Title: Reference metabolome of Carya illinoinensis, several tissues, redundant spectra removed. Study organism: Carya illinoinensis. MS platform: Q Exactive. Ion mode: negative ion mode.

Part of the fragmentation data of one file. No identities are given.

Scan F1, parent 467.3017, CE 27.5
moz = [71.013, 101.023, 161.045, 85.028, 113.023, 73.028, 467.301, 59.013, 99.008, 83.013];
intensity = [100, 72, 71, 49, 42, 35, 28, 23, 16, 14];

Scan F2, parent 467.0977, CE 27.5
moz = [467.098, 279.066, 173.045, 377.067, 315.066, 93.033, 59.013, 333.076, 68.997, 178.026];
intensity = [100, 64, 39, 24, 21, 18, 15, 13, 12, 12];

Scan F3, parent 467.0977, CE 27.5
moz = [467.098, 279.066, 173.045, 377.067, 315.066, 93.033, 59.013, 333.076, 68.997, 178.026];
intensity = [100, 64, 39, 24, 21, 18, 15, 13, 12, 12];

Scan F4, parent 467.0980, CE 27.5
moz = [357.061, 134.036, 177.018, 189.019, 161.023, 467.099, 109.028, 293.103, 341.066, 173.045];
intensity = [100, 83, 77, 72, 66, 59, 55, 53, 50, 47];

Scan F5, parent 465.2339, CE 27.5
moz = [59.013, 167.107, 89.023, 405.213, 71.013, 119.034, 101.023, 149.096, 179.055, 113.023];
intensity = [100, 32, 32, 25, 23, 16, 14, 13, 13, 9];

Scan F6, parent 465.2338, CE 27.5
moz = [465.234, 71.013, 101.023, 333.192, 59.012, 85.028, 161.045, 113.023, 73.028, 89.023];
intensity = [100, 56, 31, 27, 27, 25, 23, 23, 21, 17];

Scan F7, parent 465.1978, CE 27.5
moz = [283.103, 71.013, 59.012, 181.086, 101.023, 89.023, 125.023, 169.013, 61.987, 421.114];
intensity = [100, 96, 88, 71, 67, 64, 60, 59, 54, 51];

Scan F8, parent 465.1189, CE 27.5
moz = [341.066, 189.019, 217.014, 465.118, 177.018, 109.028, 123.044, 219.029, 231.029, 190.026];
intensity = [100, 57, 44, 39, 27, 22, 21, 16, 14, 13];

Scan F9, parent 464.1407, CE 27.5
moz = [61.987, 300.996, 59.013, 302.001, 303.050, 71.013, 299.991, 69.952, 123.008, 125.023];
intensity = [100, 13, 12, 8, 7, 7, 5, 4, 4, 4];

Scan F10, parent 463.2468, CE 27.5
moz = [295.228, 463.247, 195.139, 300.027, 277.218, 271.024, 301.034, 296.231, 59.013, 78.958];
intensity = [100, 19, 14, 13, 12, 9, 9, 8, 8, 8];

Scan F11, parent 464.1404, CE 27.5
moz = [61.987, 300.995, 302.002, 299.991, 283.103, 71.012, 59.012, 101.023, 181.086, 89.023];
intensity = [100, 32, 19, 15, 15, 12, 10, 9, 9, 7];

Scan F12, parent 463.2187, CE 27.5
moz = [71.013, 59.012, 89.023, 101.023, 331.176, 463.214, 161.045, 85.028, 113.023, 149.045];
intensity = [100, 93, 78, 67, 66, 48, 35, 32, 31, 26];

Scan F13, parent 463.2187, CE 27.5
moz = [59.012, 89.023, 71.012, 299.991, 101.023, 300.999, 113.023, 119.034, 403.197, 179.055];
intensity = [100, 59, 57, 32, 29, 26, 21, 21, 18, 13];

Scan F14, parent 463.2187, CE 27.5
moz = [59.012, 89.023, 71.012, 299.991, 101.023, 300.999, 113.023, 119.034, 403.197, 179.055];
intensity = [100, 59, 57, 32, 29, 26, 21, 21, 18, 13];

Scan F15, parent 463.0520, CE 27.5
moz = [463.049, 331.009, 315.986, 270.987, 299.989, 298.983, 59.012, 71.012, 300.997, 432.034];
intensity = [100, 69, 61, 58, 49, 35, 27, 25, 24, 23];

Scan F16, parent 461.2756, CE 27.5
moz = [59.012, 315.051, 314.043, 299.019, 271.024, 89.023, 71.013, 101.023, 165.018, 300.025];
intensity = [100, 31, 29, 28, 25, 14, 13, 10, 9, 8];

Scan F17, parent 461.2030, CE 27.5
moz = [75.007, 59.013, 89.023, 71.013, 401.181, 101.023, 119.034, 191.108, 113.023, 179.055];
intensity = [100, 60, 36, 33, 20, 19, 13, 13, 12, 10];

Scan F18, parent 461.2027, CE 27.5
moz = [89.023, 71.012, 59.012, 125.023, 149.045, 101.023, 293.088, 99.008, 233.066, 167.107];
intensity = [100, 73, 72, 38, 34, 32, 29, 25, 22, 20];

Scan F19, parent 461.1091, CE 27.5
moz = [461.109, 169.013, 125.023, 123.008, 59.013, 151.003, 161.060, 147.044, 72.992, 71.013];
intensity = [100, 49, 39, 30, 23, 23, 21, 19, 15, 15];

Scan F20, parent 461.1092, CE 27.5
moz = [167.107, 461.110, 125.023, 89.023, 59.012, 71.013, 168.005, 283.025, 299.055, 149.995];
intensity = [100, 41, 30, 28, 27, 22, 21, 19, 18, 13];

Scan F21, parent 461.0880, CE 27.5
moz = [281.045, 125.023, 461.087, 187.039, 59.012, 443.077, 293.045, 161.024, 320.032, 211.039];
intensity = [100, 95, 72, 65, 55, 50, 48, 38, 21, 17];

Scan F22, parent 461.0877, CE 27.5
moz = [59.012, 125.023, 281.045, 461.087, 187.039, 443.077, 293.045, 161.024, 167.107, 320.032];
intensity = [100, 96, 92, 75, 62, 51, 45, 35, 23, 19];

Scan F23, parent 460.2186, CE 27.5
moz = [61.987, 59.012, 299.020, 315.051, 314.043, 271.025, 167.034, 152.995, 71.012, 168.038];
intensity = [100, 32, 7, 7, 6, 5, 4, 3, 3, 2];

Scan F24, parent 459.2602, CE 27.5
moz = [59.012, 223.133, 71.012, 61.987, 399.238, 161.045, 101.023, 89.023, 253.093, 113.023];
intensity = [100, 16, 8, 7, 6, 6, 6, 4, 3, 3];

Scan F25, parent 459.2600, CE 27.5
moz = [59.012, 71.013, 161.045, 399.239, 101.023, 113.023, 85.028];
intensity = [100, 5, 5, 3, 3, 2, 2];

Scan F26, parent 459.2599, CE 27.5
moz = [59.012, 163.076, 71.012, 161.045, 89.023, 101.023, 177.091, 399.241, 113.023, 85.028];
intensity = [100, 25, 13, 9, 8, 8, 8, 6, 5, 4];

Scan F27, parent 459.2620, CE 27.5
moz = [59.012, 71.013, 101.023, 399.238, 161.045, 148.052, 163.075, 113.023, 89.023, 85.028];
intensity = [100, 6, 4, 4, 4, 3, 2, 2, 2, 2];

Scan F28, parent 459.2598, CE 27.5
moz = [59.012, 165.091, 71.013, 101.023, 399.239, 89.023, 175.039, 161.045, 113.023, 85.028];
intensity = [100, 14, 10, 8, 8, 7, 6, 5, 4, 4];

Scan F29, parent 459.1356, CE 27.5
moz = [117.018, 73.028, 99.008, 116.927, 135.044, 59.012, 118.021, 179.035];
intensity = [100, 44, 6, 4, 3, 2, 2, 2];

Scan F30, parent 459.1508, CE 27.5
moz = [175.039, 459.151, 160.016, 193.050, 134.036, 132.021, 59.013, 71.012, 101.023, 89.023];
intensity = [100, 92, 82, 52, 35, 17, 10, 10, 7, 6];

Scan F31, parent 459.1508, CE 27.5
moz = [459.151, 175.039, 152.011, 108.021, 109.028, 153.018, 315.072, 117.055, 120.995, 415.124];
intensity = [100, 78, 75, 59, 44, 33, 21, 18, 18, 17];

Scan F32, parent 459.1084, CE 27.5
moz = [189.019, 187.003, 231.066, 383.056, 161.023, 174.032, 190.022, 239.070, 441.098, 412.058];
intensity = [100, 33, 8, 7, 6, 6, 6, 5, 4, 4];

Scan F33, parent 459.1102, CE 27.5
moz = [347.056, 346.048, 329.045, 189.019, 459.108, 187.039, 285.079, 215.034, 345.040, 187.003];
intensity = [100, 97, 77, 52, 44, 29, 25, 22, 20, 18];

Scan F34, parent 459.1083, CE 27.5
moz = [189.019, 346.048, 347.055, 329.045, 383.056, 459.108, 187.003, 412.059, 59.013, 231.066];
intensity = [100, 80, 78, 53, 46, 43, 34, 33, 31, 31];

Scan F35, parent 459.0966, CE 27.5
moz = [175.039, 459.096, 120.995, 209.027, 174.032, 371.081, 108.020, 59.013, 109.028, 152.011];
intensity = [100, 40, 24, 13, 9, 7, 6, 6, 6, 6];

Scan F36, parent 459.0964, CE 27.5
moz = [175.039, 459.096, 120.995, 209.027, 371.080, 174.031, 176.042, 96.959, 131.049, 87.007];
intensity = [100, 30, 20, 15, 10, 9, 4, 3, 3, 2];

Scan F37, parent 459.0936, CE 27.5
moz = [355.046, 161.023, 189.019, 59.013, 165.018, 459.093, 356.049, 311.020, 309.040, 187.003];
intensity = [100, 35, 32, 30, 18, 15, 8, 7, 7, 6];

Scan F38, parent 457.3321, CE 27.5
moz = [457.332, 413.342, 57.033, 69.033];
intensity = [100, 3, 2, 1];

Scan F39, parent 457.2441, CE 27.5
moz = [59.013, 101.023, 71.013, 161.045, 397.223, 89.023, 113.023, 85.028, 73.028, 119.034];
intensity = [100, 20, 18, 14, 14, 10, 8, 7, 6, 4];

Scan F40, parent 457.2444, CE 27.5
moz = [59.012, 89.023, 71.012, 101.023, 119.034, 113.023, 397.224, 235.133, 161.045, 179.055];
intensity = [100, 18, 14, 10, 9, 6, 6, 5, 5, 4];

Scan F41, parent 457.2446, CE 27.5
moz = [59.013, 397.223, 101.023, 71.013, 89.023, 161.045, 85.028, 113.023, 73.028, 398.226];
intensity = [100, 72, 30, 28, 15, 14, 12, 12, 9, 9];

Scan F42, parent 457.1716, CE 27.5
moz = [205.050, 457.171, 190.026, 175.003, 223.061, 164.047, 149.023, 71.013, 59.012, 101.023];
intensity = [100, 90, 85, 29, 14, 10, 9, 9, 8, 5];

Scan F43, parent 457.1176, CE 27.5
moz = [96.959, 457.117, 166.063, 275.023, 79.956, 95.951, 341.067, 181.086, 122.975, 251.077];
intensity = [100, 54, 19, 15, 10, 9, 7, 6, 6, 6];

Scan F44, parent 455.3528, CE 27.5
moz = [455.353];
intensity = [100];

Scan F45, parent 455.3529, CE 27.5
moz = [455.353, 407.330];
intensity = [100, 1];

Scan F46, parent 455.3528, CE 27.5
moz = [455.353, 140.136, 225.965];
intensity = [100, 1, 1];

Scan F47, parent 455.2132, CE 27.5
moz = [263.150, 59.012, 131.034, 101.023, 71.013, 395.192, 85.028, 113.023, 73.028, 161.045];
intensity = [100, 90, 43, 39, 30, 18, 17, 15, 14, 12];

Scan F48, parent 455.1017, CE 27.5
moz = [96.959, 455.101, 79.956, 98.955, 59.013];
intensity = [100, 17, 9, 6, 2];

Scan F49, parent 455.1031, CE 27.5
moz = [96.959, 455.102, 79.956, 59.012, 360.121, 89.023, 375.144, 61.987, 71.012, 329.103];
intensity = [100, 30, 17, 6, 4, 3, 3, 3, 2, 2];

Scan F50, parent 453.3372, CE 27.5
moz = [453.337, 407.332];
intensity = [100, 1];

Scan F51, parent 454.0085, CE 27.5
moz = [356.041, 96.959, 374.051, 316.022, 151.003, 178.998, 301.035, 329.030, 193.013, 139.003];
intensity = [100, 79, 72, 64, 34, 30, 25, 20, 16, 15];

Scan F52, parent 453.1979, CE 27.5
moz = [59.013, 261.134, 131.034, 101.023, 393.177, 71.013, 161.045, 85.028, 113.023, 73.028];
intensity = [100, 99, 55, 36, 33, 32, 16, 15, 13, 13];

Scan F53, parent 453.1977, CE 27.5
moz = [59.012, 96.959, 89.023, 131.034, 71.013, 149.045, 179.055, 101.023, 191.055, 119.034];
intensity = [100, 57, 54, 45, 31, 26, 22, 21, 16, 15];

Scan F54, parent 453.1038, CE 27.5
moz = [453.103, 169.013, 125.023, 124.016, 123.008, 313.056, 168.005, 139.039, 151.003, 107.013];
intensity = [100, 35, 32, 18, 15, 8, 7, 7, 7, 6];

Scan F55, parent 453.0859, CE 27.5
moz = [96.959, 453.086, 79.956];
intensity = [100, 31, 7];

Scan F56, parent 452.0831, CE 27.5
moz = [138.019, 313.056, 169.013, 125.023, 452.080, 108.021, 59.012, 342.070, 123.008, 71.013];
intensity = [100, 72, 42, 32, 31, 14, 10, 9, 8, 7];

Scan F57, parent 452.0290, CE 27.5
moz = [372.072, 96.959, 354.062, 271.025, 314.042, 165.018, 340.046, 193.014, 149.023, 109.028];
intensity = [100, 89, 71, 55, 46, 44, 41, 27, 25, 22];

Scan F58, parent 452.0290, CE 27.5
moz = [96.959, 354.062, 314.043, 372.072, 299.019, 271.025, 165.018, 137.023, 327.050, 160.039];
intensity = [100, 92, 80, 65, 50, 31, 29, 22, 21, 16];

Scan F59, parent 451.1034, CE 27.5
moz = [341.066, 189.019, 217.014, 109.028, 177.018, 451.103, 219.029, 123.044, 191.034, 190.026];
intensity = [100, 53, 36, 26, 23, 21, 15, 13, 12, 11];

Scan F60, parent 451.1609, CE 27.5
moz = [165.018, 225.076, 195.066, 180.042, 403.140, 181.050, 151.039, 59.013, 137.023, 179.034];
intensity = [100, 74, 57, 52, 42, 26, 23, 21, 20, 17];

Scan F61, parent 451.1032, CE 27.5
moz = [341.066, 189.019, 217.014, 451.103, 109.028, 177.018, 342.069, 219.029, 190.026, 123.044];
intensity = [100, 30, 23, 21, 18, 18, 9, 9, 8, 8];

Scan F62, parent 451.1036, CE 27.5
moz = [341.066, 189.019, 217.014, 177.019, 109.028, 451.103, 123.044, 219.029, 190.026, 191.034];
intensity = [100, 58, 34, 25, 24, 24, 13, 12, 11, 11];

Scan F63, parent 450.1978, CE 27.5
moz = [61.987, 59.013];
intensity = [100, 4];

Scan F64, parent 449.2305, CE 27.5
moz = [152.995, 78.958, 449.230, 96.968, 171.006, 59.012, 161.023];
intensity = [100, 53, 12, 6, 4, 3, 3];

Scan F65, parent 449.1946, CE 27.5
moz = [251.165, 59.012, 71.012, 101.023, 89.023, 317.196, 189.019, 85.028, 300.026, 135.044];
intensity = [100, 75, 24, 21, 17, 17, 13, 12, 11, 10];

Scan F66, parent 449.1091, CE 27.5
moz = [108.020, 449.108, 152.011, 109.029, 153.018, 275.092, 137.023, 191.055, 135.044, 59.012];
intensity = [100, 51, 50, 15, 14, 13, 12, 10, 7, 7];

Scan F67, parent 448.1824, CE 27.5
moz = [61.987, 59.013, 125.023, 269.045, 259.061, 183.102, 287.056, 283.103, 89.023, 71.013];
intensity = [100, 8, 6, 5, 4, 4, 3, 3, 3, 2];

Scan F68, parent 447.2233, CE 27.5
moz = [71.012, 315.181, 59.012, 101.023, 161.045, 85.028, 131.034, 113.023, 73.028, 89.023];
intensity = [100, 74, 68, 67, 54, 48, 48, 39, 29, 23];

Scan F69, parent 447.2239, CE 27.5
moz = [71.013, 447.223, 59.013, 101.023, 315.181, 89.023, 85.028, 113.023, 73.028, 161.045];
intensity = [100, 97, 83, 79, 65, 60, 40, 39, 33, 32];

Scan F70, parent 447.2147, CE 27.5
moz = [152.995, 78.958, 447.215, 59.012, 96.968, 171.005, 150.979, 101.023];
intensity = [100, 55, 11, 8, 7, 5, 2, 2];

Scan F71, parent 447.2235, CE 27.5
moz = [59.012, 89.023, 71.012, 119.034, 179.055, 101.023, 113.023, 161.045, 85.028, 143.034];
intensity = [100, 34, 21, 15, 13, 12, 10, 7, 4, 4];

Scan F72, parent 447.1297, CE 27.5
moz = [269.045, 285.077, 241.050, 447.135, 270.052, 432.106, 314.043, 299.019, 315.050, 271.025];
intensity = [100, 59, 51, 50, 34, 19, 18, 17, 17, 15];

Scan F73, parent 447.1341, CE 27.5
moz = [447.134, 78.958, 149.000, 431.102, 96.968, 179.011, 59.012, 158.924, 205.159, 62.963];
intensity = [100, 39, 20, 3, 2, 2, 1, 1, 1, 1];

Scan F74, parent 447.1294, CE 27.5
moz = [271.097, 152.011, 113.023, 59.012, 85.028, 124.015, 71.013, 175.024, 99.008, 300.027];
intensity = [100, 57, 52, 31, 27, 18, 18, 13, 11, 9];

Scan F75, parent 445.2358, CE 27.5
moz = [277.217, 278.221, 445.236, 78.958, 110.984, 59.012, 185.021, 167.010];
intensity = [100, 10, 7, 6, 6, 5, 4, 3];

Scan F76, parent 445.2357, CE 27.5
moz = [277.217, 278.221, 78.958, 445.236, 110.984, 185.021, 59.012];
intensity = [100, 9, 5, 5, 5, 4, 2];

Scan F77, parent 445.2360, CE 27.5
moz = [277.217, 78.958, 445.237, 167.011, 110.984, 59.013, 278.221, 185.021, 71.012];
intensity = [100, 23, 16, 15, 14, 10, 9, 4, 2];

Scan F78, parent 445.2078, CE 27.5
moz = [59.012, 89.023, 71.013, 179.055, 119.034, 101.023, 113.023, 161.045, 143.034, 85.028];
intensity = [100, 35, 19, 19, 15, 10, 9, 5, 4, 3];

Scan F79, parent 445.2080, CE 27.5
moz = [89.023, 59.013, 71.013, 149.045, 101.023, 99.008, 131.034, 165.091, 113.023, 73.028];
intensity = [100, 69, 64, 55, 40, 31, 19, 19, 17, 17];

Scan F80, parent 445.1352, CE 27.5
moz = [161.024, 445.135, 133.029, 135.044, 59.013, 179.034, 162.027, 71.013, 101.023, 327.086];
intensity = [100, 62, 28, 10, 9, 7, 5, 4, 4, 4];

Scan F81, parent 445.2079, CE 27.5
moz = [59.012, 89.023, 71.013, 179.055, 119.034, 101.023, 113.023, 327.086, 161.045, 143.034];
intensity = [100, 30, 19, 19, 13, 10, 8, 6, 5, 3];

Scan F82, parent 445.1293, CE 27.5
moz = [174.031, 173.024, 445.129, 348.063, 330.053, 175.035, 347.054, 383.092, 427.113, 161.023];
intensity = [100, 51, 29, 8, 7, 5, 3, 3, 3, 3];

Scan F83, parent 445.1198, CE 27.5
moz = [103.002, 75.007, 341.110, 89.023, 161.024, 59.012, 71.012, 104.034, 179.055, 327.087];
intensity = [100, 73, 13, 11, 11, 11, 8, 7, 5, 5];

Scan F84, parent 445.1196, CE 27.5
moz = [103.002, 75.007, 341.109, 59.013, 89.023, 179.055, 71.012];
intensity = [100, 73, 10, 6, 4, 4, 3];

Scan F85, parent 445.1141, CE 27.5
moz = [327.087, 135.029, 265.086, 93.033, 143.049, 59.012, 119.049, 75.007, 163.039, 89.023];
intensity = [100, 49, 30, 26, 23, 23, 19, 16, 15, 12];

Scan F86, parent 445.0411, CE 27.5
moz = [445.041, 270.988, 298.983, 242.993, 209.118, 323.991, 271.992, 120.995, 59.012, 214.998];
intensity = [100, 92, 52, 23, 10, 9, 7, 7, 6, 6];

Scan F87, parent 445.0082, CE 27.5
moz = [79.956, 96.959, 59.013, 165.018, 151.039, 271.024, 193.013, 109.028, 89.023, 163.003];
intensity = [100, 90, 81, 57, 45, 38, 35, 33, 33, 27];

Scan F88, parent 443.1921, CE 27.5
moz = [443.192, 59.013, 71.013, 101.023, 89.023, 113.023, 85.028, 119.034, 73.028, 83.013];
intensity = [100, 36, 27, 19, 17, 10, 9, 8, 5, 4];

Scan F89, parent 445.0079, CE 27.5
moz = [96.959, 165.019, 79.956, 71.013, 314.042, 331.046, 59.012, 153.019, 299.020, 193.013];
intensity = [100, 61, 40, 32, 31, 27, 25, 21, 21, 20];

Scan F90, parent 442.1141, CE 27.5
moz = [175.039, 174.031, 176.043, 131.049, 122.024, 361.129, 59.012];
intensity = [100, 12, 5, 4, 3, 3, 2];

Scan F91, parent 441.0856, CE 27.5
moz = [190.009, 120.995, 353.070, 441.085, 169.013, 125.023, 289.072, 191.013, 279.033, 179.034];
intensity = [100, 34, 27, 18, 17, 12, 8, 7, 6, 4];

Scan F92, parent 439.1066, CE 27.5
moz = [439.106, 96.959, 79.956, 141.957, 424.083, 110.975];
intensity = [100, 52, 14, 2, 1, 1];

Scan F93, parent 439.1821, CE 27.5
moz = [59.013, 89.023, 131.034, 71.013, 101.023, 96.959, 179.055, 247.118, 149.045, 379.161];
intensity = [100, 42, 42, 33, 23, 19, 18, 17, 16, 15];

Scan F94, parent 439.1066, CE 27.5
moz = [96.959, 439.106, 79.956, 269.082, 299.092];
intensity = [100, 40, 8, 2, 2];

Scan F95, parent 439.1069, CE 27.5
moz = [96.959, 439.107];
intensity = [100, 21];

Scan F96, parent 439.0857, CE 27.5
moz = [96.968, 96.959, 78.958];
intensity = [100, 82, 47];

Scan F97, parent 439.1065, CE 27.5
moz = [96.959, 439.106, 79.956, 95.951, 110.975, 259.028, 424.082, 137.023, 141.957];
intensity = [100, 99, 55, 16, 6, 4, 3, 3, 2];

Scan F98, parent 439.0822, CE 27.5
moz = [421.072, 396.063, 378.053, 439.082, 379.060, 397.067, 350.058, 422.075, 395.050, 335.070];
intensity = [100, 98, 85, 71, 67, 16, 15, 14, 10, 10];

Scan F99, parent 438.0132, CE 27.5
moz = [340.046, 358.057, 96.959, 300.027, 271.024, 151.003, 313.036, 178.998, 438.013, 193.014];
intensity = [100, 92, 86, 82, 29, 29, 23, 16, 15, 15];

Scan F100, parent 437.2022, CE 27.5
moz = [89.023, 59.012, 71.013, 143.107, 125.023, 293.088, 101.023, 149.045, 233.066, 99.008];
intensity = [100, 75, 71, 43, 38, 30, 29, 26, 23, 21];
